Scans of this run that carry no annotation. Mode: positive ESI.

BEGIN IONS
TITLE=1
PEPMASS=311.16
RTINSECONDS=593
83.0289 10
89.0388 4
109.0450 100
116.0499 14
140.0493 6
166.0649 5
220.0688 4
221.0630 6
227.0725 8
234.0707 13
245.0647 5
246.0721 7
247.0766 8
262.1036 33
293.1452 9
END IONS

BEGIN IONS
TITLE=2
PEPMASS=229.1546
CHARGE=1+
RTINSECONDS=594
58.0653 10
60.0811 5
68.0491 3
70.0651 66
96.0803 7
114.0553 4
114.0911 3
142.0866 26
229.1533 100
END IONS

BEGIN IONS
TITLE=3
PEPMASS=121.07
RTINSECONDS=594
58.0652 30
59.0688 100
61.0398 98
103.0582 5
104.0661 9
121.0685 56
END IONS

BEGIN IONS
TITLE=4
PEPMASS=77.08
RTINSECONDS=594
59.0689 100
60.0767 68
77.0790 31
END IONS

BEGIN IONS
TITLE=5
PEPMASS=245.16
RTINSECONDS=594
70.0650 71
71.0493 13
71.0607 37
72.0805 8
74.0233 3
109.0396 4
112.0758 3
114.0911 3
115.0870 16
116.0711 16
126.0660 27
157.0979 14
158.0810 25
172.1071 9
175.1075 16
203.1518 7
214.1179 13
245.1594 100
END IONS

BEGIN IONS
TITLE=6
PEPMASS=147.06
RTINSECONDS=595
64.9274 100
105.9542 5
123.9649 85
END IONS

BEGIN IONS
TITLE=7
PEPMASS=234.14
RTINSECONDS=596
62.9294 45
130.0499 5
144.9930 5
169.8718 5
187.8829 100
210.8996 50
END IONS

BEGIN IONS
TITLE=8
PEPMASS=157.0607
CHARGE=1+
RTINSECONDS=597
81.0447 5
82.0525 39
83.0607 35
111.0552 100
157.0607 27
END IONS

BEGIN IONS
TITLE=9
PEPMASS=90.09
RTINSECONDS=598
70.0650 10
72.0810 100
90.0912 43
END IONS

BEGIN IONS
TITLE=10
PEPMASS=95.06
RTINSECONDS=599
53.9978 100
54.0343 52
68.0496 5
95.0601 58
END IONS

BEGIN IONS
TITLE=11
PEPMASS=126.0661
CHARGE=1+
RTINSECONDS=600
66.0340 1
94.0398 1
95.0241 11
109.0397 31
126.0661 100
END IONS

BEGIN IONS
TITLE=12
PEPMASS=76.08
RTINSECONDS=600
58.0655 100
59.0730 57
END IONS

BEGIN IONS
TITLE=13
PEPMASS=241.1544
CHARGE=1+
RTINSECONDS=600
58.0652 32
70.0651 7
84.0810 14
98.0960 2
128.1071 4
196.0959 6
241.1531 100
END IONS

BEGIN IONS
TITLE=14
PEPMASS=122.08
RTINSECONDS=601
58.0654 10
61.0396 100
62.0368 35
62.0434 68
END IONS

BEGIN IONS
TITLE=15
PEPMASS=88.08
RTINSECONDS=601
58.0655 5
70.0650 100
END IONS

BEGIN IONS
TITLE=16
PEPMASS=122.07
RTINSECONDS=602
58.0655 5
61.0398 100
62.0370 36
62.0430 59
END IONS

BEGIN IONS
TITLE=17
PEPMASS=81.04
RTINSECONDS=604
53.9976 34
54.0342 100
END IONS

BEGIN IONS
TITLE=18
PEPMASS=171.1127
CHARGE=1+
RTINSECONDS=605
55.0547 4
57.0574 10
72.0445 11
84.0811 12
89.0707 9
108.0805 10
125.1078 100
171.1135 80
END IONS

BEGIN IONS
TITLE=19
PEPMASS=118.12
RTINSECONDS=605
58.0656 100
59.0732 66
72.0805 40
END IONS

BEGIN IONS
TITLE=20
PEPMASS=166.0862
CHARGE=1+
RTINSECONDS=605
103.0536 12
118.0863 27
120.0803 100
121.0887 38
124.0868 21
125.0466 6
134.0595 4
166.0872 95
END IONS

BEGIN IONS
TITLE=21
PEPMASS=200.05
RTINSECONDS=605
56.9652 100
98.9867 6
116.9969 29
135.0080 91
153.0183 14
169.9497 6
177.0287 15
182.0736 7
END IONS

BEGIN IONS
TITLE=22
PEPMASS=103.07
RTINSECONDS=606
61.0398 100
62.0370 30
62.0431 48
END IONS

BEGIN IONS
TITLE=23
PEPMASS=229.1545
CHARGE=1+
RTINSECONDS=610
58.0653 9
60.0811 6
68.0497 3
70.0651 60
96.0810 8
114.0556 3
114.0911 2
142.0867 26
229.1534 100
END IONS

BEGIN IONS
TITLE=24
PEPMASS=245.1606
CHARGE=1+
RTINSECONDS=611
70.0650 69
71.0492 7
71.0606 33
72.0805 6
77.8895 3
112.0758 5
115.0870 14
116.0711 17
157.0963 5
158.0812 23
169.0164 3
175.1077 7
191.8910 3
203.1519 4
214.1171 5
226.2432 3
233.8536 3
245.1596 100
END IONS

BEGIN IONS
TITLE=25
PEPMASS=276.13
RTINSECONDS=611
57.0337 6
60.0811 20
79.0541 11
85.0287 100
87.0445 11
91.0544 14
93.0703 13
103.0387 7
115.0390 7
135.0796 13
138.0559 16
139.0583 11
163.0754 9
181.0846 10
199.0968 6
217.0713 16
259.0998 6
END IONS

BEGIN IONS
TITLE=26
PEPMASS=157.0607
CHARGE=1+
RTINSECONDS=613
81.0446 7
82.0526 43
83.0600 34
111.0553 100
157.0607 34
END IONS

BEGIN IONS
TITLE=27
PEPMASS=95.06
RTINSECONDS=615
53.9979 100
54.0343 60
68.0497 9
95.0602 56
END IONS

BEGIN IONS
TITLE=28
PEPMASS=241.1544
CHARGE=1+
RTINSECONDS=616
58.0653 28
70.0650 6
84.0811 13
98.0960 2
128.1071 3
168.1010 1
196.0965 5
241.1532 100
END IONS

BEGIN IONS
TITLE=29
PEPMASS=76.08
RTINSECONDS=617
58.0655 100
59.0730 54
END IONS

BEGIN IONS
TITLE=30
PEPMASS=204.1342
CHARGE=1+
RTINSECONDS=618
57.0449 12
70.0649 2
71.0493 39
71.0607 29
84.0444 3
85.0278 5
88.0753 2
96.0443 4
99.0437 4
117.0546 4
126.0554 5
134.0815 9
138.0556 8
144.0651 2
158.1286 27
204.1357 100
END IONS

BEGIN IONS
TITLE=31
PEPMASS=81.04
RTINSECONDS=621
53.9978 18
54.0343 100
END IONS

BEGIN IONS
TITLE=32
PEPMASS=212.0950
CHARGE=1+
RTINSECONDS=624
53.0026 1
58.0653 17
59.0493 2
70.0649 1
72.0806 13
88.0753 4
90.0914 8
123.0109 14
168.0678 5
212.0958 100
END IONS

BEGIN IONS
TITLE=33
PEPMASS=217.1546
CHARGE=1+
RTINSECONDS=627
56.0500 6
58.0652 4
67.0545 9
84.0811 100
85.0646 4
86.0962 4
130.0868 11
130.1220 8
175.1449 9
217.1535 94
END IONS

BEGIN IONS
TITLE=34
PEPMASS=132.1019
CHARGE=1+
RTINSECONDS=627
69.0335 13
71.0492 4
87.0442 100
114.0912 29
132.1025 48
END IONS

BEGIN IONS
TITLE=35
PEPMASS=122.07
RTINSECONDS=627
54.0343 5
68.0497 6
81.0447 18
95.0601 100
122.0716 27
END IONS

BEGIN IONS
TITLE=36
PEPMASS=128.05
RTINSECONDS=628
81.0447 29
82.0420 16
82.0483 100
100.0583 5
128.0537 18
END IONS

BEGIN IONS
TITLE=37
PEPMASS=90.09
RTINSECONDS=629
70.0650 12
72.0805 100
90.0912 51
END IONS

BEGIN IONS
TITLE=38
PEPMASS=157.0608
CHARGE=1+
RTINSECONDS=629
81.0447 7
82.0526 37
83.0600 30
111.0553 100
130.0657 6
157.0608 30
END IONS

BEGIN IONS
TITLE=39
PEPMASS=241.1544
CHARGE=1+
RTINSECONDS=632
58.0652 31
70.0650 7
84.0810 13
98.0960 2
128.1072 3
144.1012 2
196.0966 3
241.1532 100
END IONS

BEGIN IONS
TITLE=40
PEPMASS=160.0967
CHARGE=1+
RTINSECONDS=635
58.0653 14
70.0649 2
82.0646 2
88.0755 22
100.0754 1
102.0548 2
160.0968 100
END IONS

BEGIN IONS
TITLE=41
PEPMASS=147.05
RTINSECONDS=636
61.0108 9
64.9274 100
86.0604 27
105.9541 5
123.9648 82
END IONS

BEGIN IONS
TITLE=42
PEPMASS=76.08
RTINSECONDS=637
58.0656 100
59.0731 60
END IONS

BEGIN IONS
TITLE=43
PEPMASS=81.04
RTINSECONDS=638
53.9978 37
54.0343 100
END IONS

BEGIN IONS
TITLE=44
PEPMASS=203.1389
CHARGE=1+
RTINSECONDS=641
58.0655 5
72.0445 10
98.0599 6
100.0754 100
126.0915 11
185.1291 5
203.1381 39
END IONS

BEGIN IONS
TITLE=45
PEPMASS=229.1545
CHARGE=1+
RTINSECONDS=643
58.0655 11
60.0810 5
70.0649 87
96.0809 8
114.0551 5
142.0865 28
229.1534 100
END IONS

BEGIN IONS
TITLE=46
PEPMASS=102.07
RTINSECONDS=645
57.0452 16
58.0651 4
60.0444 6
61.0399 100
74.0964 5
END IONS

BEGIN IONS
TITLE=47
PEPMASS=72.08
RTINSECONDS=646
53.0389 3
55.0547 81
56.0497 7
57.0578 41
72.0810 100
END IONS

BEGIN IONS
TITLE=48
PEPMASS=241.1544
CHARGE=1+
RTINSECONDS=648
58.0652 31
70.0650 8
84.0811 15
128.0699 2
128.1071 3
196.0963 5
241.1532 100
END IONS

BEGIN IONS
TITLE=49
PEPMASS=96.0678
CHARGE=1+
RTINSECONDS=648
54.0342 13
68.0496 46
81.0446 66
96.0686 100
END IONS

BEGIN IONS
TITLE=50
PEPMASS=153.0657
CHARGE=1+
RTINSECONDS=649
56.0497 4
67.0419 13
68.0496 6
80.0498 13
83.0600 23
92.0496 11
107.0603 12
108.0442 5
108.0687 6
108.0762 11
109.0758 18
110.0597 13
111.0552 91
125.0825 5
126.0554 14
135.0561 24
153.0660 100
END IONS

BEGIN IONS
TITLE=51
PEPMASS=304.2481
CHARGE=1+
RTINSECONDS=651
53.0027 6
55.0544 10
69.0700 71
111.1164 100
199.1684 12
END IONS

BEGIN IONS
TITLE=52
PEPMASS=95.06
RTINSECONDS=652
53.9977 100
54.0343 62
68.0496 13
95.0601 90
END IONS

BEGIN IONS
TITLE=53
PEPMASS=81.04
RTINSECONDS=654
53.9978 44
54.0343 100
END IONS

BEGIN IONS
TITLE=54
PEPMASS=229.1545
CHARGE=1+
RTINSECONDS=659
58.0653 9
60.0812 6
70.0651 87
96.0811 7
114.0542 4
142.0867 30
229.1534 100
END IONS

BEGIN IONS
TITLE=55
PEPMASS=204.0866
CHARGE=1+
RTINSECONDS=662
56.0499 13
68.0497 11
69.0335 12
70.0649 14
81.0337 13
84.0445 71
84.0812 15
85.0286 30
96.0442 54
97.0286 11
98.0601 20
113.1161 8
126.0553 66
138.0553 100
144.0650 46
168.0653 13
186.0757 17
204.0840 11
END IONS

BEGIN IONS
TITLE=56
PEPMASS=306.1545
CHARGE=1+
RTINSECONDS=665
57.0337 7
60.0811 10
85.0286 100
145.0495 16
229.0712 6
306.1555 60
END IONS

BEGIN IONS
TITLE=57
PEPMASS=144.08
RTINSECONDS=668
58.0655 100
59.0730 35
END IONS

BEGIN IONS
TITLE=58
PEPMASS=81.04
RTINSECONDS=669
53.9978 28
54.0342 100
END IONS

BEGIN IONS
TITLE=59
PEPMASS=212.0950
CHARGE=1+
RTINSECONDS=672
53.0023 2
58.0652 14
59.0494 2
70.0649 1
72.0806 11
88.0756 3
90.0914 9
123.0109 12
168.0686 4
212.0959 100
END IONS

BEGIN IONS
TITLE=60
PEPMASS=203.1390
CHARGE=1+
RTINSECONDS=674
56.0499 5
67.0545 8
70.0652 12
84.0804 100
98.0962 60
130.0870 14
143.1172 23
161.1278 12
203.1382 71
END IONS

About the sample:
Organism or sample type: Homo sapiens
Mass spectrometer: Q Exactive
This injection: extract: chloroform/methanol/water (1:3:1); smoking: NonSmoker; clinical group: resistant hypertension patients; method: pHILIC, Q Exactive, positive mode MS/MS; material: urine
Study: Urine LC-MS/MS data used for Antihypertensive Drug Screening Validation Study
